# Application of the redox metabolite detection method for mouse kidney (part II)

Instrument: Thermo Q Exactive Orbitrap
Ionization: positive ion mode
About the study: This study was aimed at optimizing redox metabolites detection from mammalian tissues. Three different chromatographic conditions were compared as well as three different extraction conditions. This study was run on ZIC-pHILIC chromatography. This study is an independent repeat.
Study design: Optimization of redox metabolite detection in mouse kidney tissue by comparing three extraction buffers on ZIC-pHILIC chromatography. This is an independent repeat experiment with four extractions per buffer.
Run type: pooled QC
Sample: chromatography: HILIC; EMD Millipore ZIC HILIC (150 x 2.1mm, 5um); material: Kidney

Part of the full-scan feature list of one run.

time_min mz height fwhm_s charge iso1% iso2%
18.76 223.169 2.9e4 16 - - -
18.81 438.841 7.8e4 169 - - -
18.81 165.087 5.9e4 42 - - -
18.81 91.054 3.5e4 331 - - -
18.81 173.017 3.2e4 109 - - -
18.81 358.889 2.9e4 18 - - -
18.84 340.916 1.3e5 93 - - -
18.84 115.112 3.6e4 78 - - -
18.84 231.159 3.2e4 39 - - -
18.84 164.136 3.0e4 75 - - -
18.86 313.310 3.6e4 21 - - -
18.89 130.050 3.0e4 52 - - -
18.91 183.149 3.3e4 51 - - -
18.91 194.154 3.3e4 70 - - -
18.91 460.822 3.3e4 39 - - -
18.91 419.893 2.9e4 64 - - -
18.94 297.960 1.1e5 211 - - -
18.94 275.943 3.3e4 52 - - -
18.94 117.102 2.9e4 48 - - -
18.94 390.878 2.9e4 19 - - -
18.96 178.956 5.7e4 103 - - -
18.96 173.117 3.6e4 277 - - -
18.96 187.097 3.1e4 40 - - -
18.96 284.867 3.0e4 28 - - -
18.99 180.940 3.0e4 48 - - -
19.01 440.875 5.7e4 61 - - -
19.01 416.872 3.8e4 37 - - -
19.01 344.035 3.4e4 43 - - -
19.01 434.833 3.2e4 64 - - -
19.04 195.983 8.7e4 93 - - -
19.04 121.101 3.6e4 308 - - -
19.06 416.822 3.5e4 81 - - -
19.09 203.143 3.5e4 252 - - -
19.09 251.047 3.0e4 27 - - -
19.11 196.967 1.6e5 141 - - -
19.11 187.945 3.3e4 27 - - -
19.11 187.181 3.1e4 147 - - -
19.14 298.922 4.3e4 64 - - -
19.14 297.925 4.0e4 63 - - -
19.16 322.905 4.5e4 36 - - -
19.16 338.895 3.7e4 57 - - -
19.16 302.869 3.3e4 58 - - -
19.19 422.865 1.2e5 73 - - -
19.19 400.857 7.7e4 43 - - -
19.19 278.928 4.0e4 37 - - -
19.19 159.065 3.1e4 49 - - -
19.21 186.944 2.3e5 60 - - -
19.21 136.950 1.6e5 425 - - -
19.21 406.888 9.0e4 25 - - -
19.21 174.947 4.9e4 63 - - -
19.21 266.915 4.8e4 33 - - -
19.21 156.102 4.2e4 337 - - -
19.21 200.951 3.6e4 18 - - -
19.21 201.160 3.5e4 97 - - -
19.21 227.200 3.5e4 34 - - -
19.21 195.088 3.4e4 214 - - -
19.21 360.864 3.4e4 34 - - -
19.21 214.939 3.0e4 37 - - -
19.21 332.162 3.0e4 22 - - -
19.24 362.898 2.2e5 43 - - -
19.24 440.838 3.5e4 60 - - -
19.24 364.894 3.0e4 18 - - -
19.24 422.839 3.0e4 7 - - -
19.26 218.949 2.9e5 54 - - -
19.26 528.829 6.9e4 24 - - -
19.26 300.897 5.6e4 19 - - -
19.26 462.857 4.7e4 31 - - -
19.26 466.828 4.6e4 21 - - -
19.26 188.942 3.9e4 42 - - -
19.26 253.923 3.3e4 19 - - -
19.26 326.147 3.2e4 52 - - -
19.29 224.881 9.5e4 58 - - -
19.29 388.851 6.6e4 21 - - -
19.29 322.879 6.1e4 25 - - -
19.29 186.912 5.4e4 39 - - -
19.29 572.793 4.0e4 18 - - -
19.29 262.938 4.0e4 40 - - -
19.31 226.936 1.9e5 64 - - -
19.31 366.869 9.0e4 19 - - -
19.31 384.880 8.2e4 25 - - -
19.31 538.805 5.6e4 49 - - -
19.31 328.910 5.6e4 60 - - -
19.31 612.182 4.2e4 290 - - -
19.31 516.823 3.4e4 21 - - -
19.34 292.908 1.5e5 54 - - -
19.34 284.920 1.1e5 63 - - -
19.34 450.852 6.8e4 25 - - -
19.34 280.911 3.8e4 36 - - -
19.34 151.075 3.4e4 24 - - -
19.34 198.962 3.1e4 61 - - -
19.34 174.992 3.0e4 15 - - -
19.36 202.933 4.7e4 42 - - -
19.36 240.931 4.3e4 25 - - -
19.36 251.047 3.7e4 9 - - -
19.39 290.853 8.5e4 30 - - -
19.39 472.833 5.3e4 21 - - -
19.41 308.886 2.9e5 55 - - -
19.41 374.857 2.3e5 51 - - -
19.41 396.817 4.7e4 30 - - -
19.41 128.958 4.1e4 27 - - -
19.41 346.883 3.3e4 12 - - -
19.44 140.971 3.1e5 61 - - -
19.44 206.943 1.5e5 54 - - -
19.44 306.902 1.2e5 54 - - -
19.44 372.874 7.0e4 54 - - -
19.44 226.904 5.3e4 57 - - -
19.44 128.948 4.7e4 16 - - -
19.44 319.895 4.5e4 46 - - -
19.44 758.722 4.2e4 43 - - -
19.44 750.734 4.1e4 43 - - -
19.44 266.897 3.6e4 43 - - -
19.44 225.148 3.4e4 21 - - -
19.44 224.186 3.3e4 49 - - -
19.46 454.842 5.9e4 40 - - -
19.46 350.892 3.1e4 19 - - -
19.49 180.964 2.2e5 55 - - -
19.49 414.850 1.9e5 51 - - -
19.49 546.793 1.5e5 48 - - -
19.49 412.867 5.9e4 48 - - -
19.49 330.845 5.5e4 52 - - -
19.49 346.895 5.1e4 48 - - -
19.51 398.872 9.8e4 54 - - -
19.51 569.812 3.1e4 12 - - -
19.54 129.957 1.1e5 48 - - -
19.54 74.060 3.9e4 375 - - -
19.54 123.080 3.7e4 163 - - -
19.54 159.065 3.5e4 12 - - -
19.54 523.826 3.2e4 19 - - -
19.56 480.822 1.3e5 48 - - -
19.56 358.880 1.2e5 51 - - -
19.56 242.914 6.2e4 63 - - -
19.56 692.750 5.8e4 43 - - -
19.56 610.865 5.4e4 40 - - -
19.56 342.886 5.3e4 40 - - -
19.56 204.123 3.2e4 15 - - -
19.59 464.844 9.6e4 46 - - -
19.59 581.838 8.0e4 33 - - -
19.59 570.811 7.8e4 43 - - -
19.59 534.814 4.4e4 25 - - -
19.61 562.818 3.8e4 27 - - -
19.61 212.033 3.4e4 37 - - -
19.61 700.768 3.4e4 15 - - -
19.64 316.188 1.2e5 70 - - -
19.64 643.839 9.2e4 28 - - -
19.64 128.948 6.5e4 16 - - -
19.64 276.914 4.8e4 40 - - -
19.64 667.792 4.6e4 24 - - -
19.64 231.159 3.5e4 28 - - -
19.66 665.821 7.4e4 28 - - -
19.66 559.856 5.3e4 33 - - -
19.66 656.803 4.5e4 13 - - -
19.66 687.801 4.4e4 25 - - -
19.66 272.915 4.0e4 45 - - -
19.66 752.763 3.5e4 9 - - -
19.66 794.753 3.1e4 7 - - -
19.69 592.803 1.9e5 33 - - -
19.69 822.794 9.8e4 30 - - -
19.69 760.793 9.5e4 25 - - -
19.69 769.812 8.3e4 27 - - -
19.69 275.913 7.6e4 39 - - -
19.69 674.839 7.0e4 31 - - -
19.69 539.847 6.9e4 25 - - -
19.69 623.829 6.8e4 28 - - -
19.69 440.829 5.7e4 34 - - -
19.69 694.848 5.4e4 33 - - -
19.69 485.829 4.9e4 39 - - -
19.69 526.829 4.2e4 30 - - -
19.69 950.739 3.9e4 27 - - -
19.69 763.752 3.5e4 12 - - -
19.69 238.099 3.0e4 18 - - -
19.71 592.829 2.6e5 34 - - -
19.71 720.776 1.5e5 33 - - -
19.71 531.816 9.3e4 33 - - -
19.71 398.885 7.6e4 34 - - -
19.71 551.812 7.0e4 30 - - -
19.71 487.842 7.0e4 33 - - -
19.71 676.772 5.7e4 39 - - -
19.71 466.841 5.5e4 36 - - -
19.71 553.814 4.9e4 34 - - -
19.71 758.821 4.2e4 27 - - -
19.73 358.918 1.1e5 48 - - -
19.73 696.821 8.7e4 27 - - -
19.73 800.812 8.4e4 28 - - -
19.73 906.777 7.9e4 30 - - -
19.73 478.839 7.3e4 45 - - -
19.73 498.831 7.0e4 31 - - -
19.73 780.803 7.0e4 27 - - -
19.73 645.810 6.2e4 24 - - -
19.73 853.794 4.8e4 21 - - -
19.73 594.801 4.5e4 21 - - -
19.73 193.122 3.8e4 355 - - -
19.73 399.250 3.6e4 43 - - -
19.73 356.897 3.5e4 37 - - -
19.73 277.180 3.2e4 13 - - -
19.73 709.782 3.2e4 15 - - -
19.76 570.847 2.8e5 37 - - -
19.76 526.884 2.6e5 39 - - -
19.76 358.892 2.4e5 36 - - -
19.76 380.900 2.3e5 40 - - -
19.76 464.883 2.3e5 42 - - -
